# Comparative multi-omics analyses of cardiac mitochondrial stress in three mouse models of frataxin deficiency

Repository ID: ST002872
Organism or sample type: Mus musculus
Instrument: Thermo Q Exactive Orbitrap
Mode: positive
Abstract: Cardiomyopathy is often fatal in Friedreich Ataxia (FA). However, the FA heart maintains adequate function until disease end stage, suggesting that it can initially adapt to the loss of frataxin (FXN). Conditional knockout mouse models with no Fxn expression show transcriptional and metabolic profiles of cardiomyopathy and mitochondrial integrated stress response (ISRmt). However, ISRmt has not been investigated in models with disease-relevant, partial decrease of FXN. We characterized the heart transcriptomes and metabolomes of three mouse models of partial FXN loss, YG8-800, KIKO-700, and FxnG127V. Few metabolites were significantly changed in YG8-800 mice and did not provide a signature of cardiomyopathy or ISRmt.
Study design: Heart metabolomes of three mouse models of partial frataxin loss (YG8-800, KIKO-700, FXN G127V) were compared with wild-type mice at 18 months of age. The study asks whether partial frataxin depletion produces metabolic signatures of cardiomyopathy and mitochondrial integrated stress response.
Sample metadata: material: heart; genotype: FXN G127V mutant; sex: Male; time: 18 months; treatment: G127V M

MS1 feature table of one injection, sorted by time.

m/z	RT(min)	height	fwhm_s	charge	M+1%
198.110	7.44	2.2e4	9	-	-
185.065	7.46	5.7e4	16	-	-
177.125	7.46	3.7e4	9	-	-
146.980	7.46	3.4e4	80	-	-
760.220	7.46	3.4e4	91	-	-
176.122	7.48	6.1e4	9	-	-
337.984	7.48	2.9e4	12	-	-
142.050	7.48	2.6e4	82	-	-
222.066	7.48	2.4e4	10	-	-
96.056	7.48	2.3e4	19	-	-
171.077	7.51	6.3e4	42	-	-
304.008	7.51	4.1e4	22	-	-
276.144	7.51	3.7e4	25	-	-
266.006	7.51	3.4e4	18	-	-
344.984	7.51	3.3e4	12	-	-
346.951	7.51	3.2e4	8	-	-
220.971	7.51	3.1e4	18	-	-
394.064	7.51	3.0e4	10	-	-
140.045	7.51	2.9e4	56	-	-
198.011	7.51	2.9e4	59	-	-
265.052	7.51	2.8e4	47	-	-
283.009	7.51	2.6e4	12	-	-
147.077	7.51	2.6e4	12	-	-
184.057	7.51	2.5e4	14	-	-
362.982	7.51	2.4e4	8	-	-
128.954	7.53	1.6e5	17	-	-
294.155	7.53	1.0e5	26	-	-
217.097	7.53	1.0e5	16	-	-
364.017	7.53	6.3e4	18	-	-
297.991	7.53	5.5e4	34	-	-
322.006	7.53	5.3e4	13	-	-
162.076	7.53	4.9e4	18	-	-
218.103	7.53	4.3e4	96	-	-
197.009	7.53	4.3e4	32	-	-
123.079	7.53	3.9e4	74	-	-
404.994	7.53	3.4e4	10	-	-
157.109	7.53	3.1e4	59	-	-
302.974	7.53	2.8e4	10	-	-
265.956	7.53	2.5e4	8	-	-
340.997	7.53	2.5e4	34	-	-
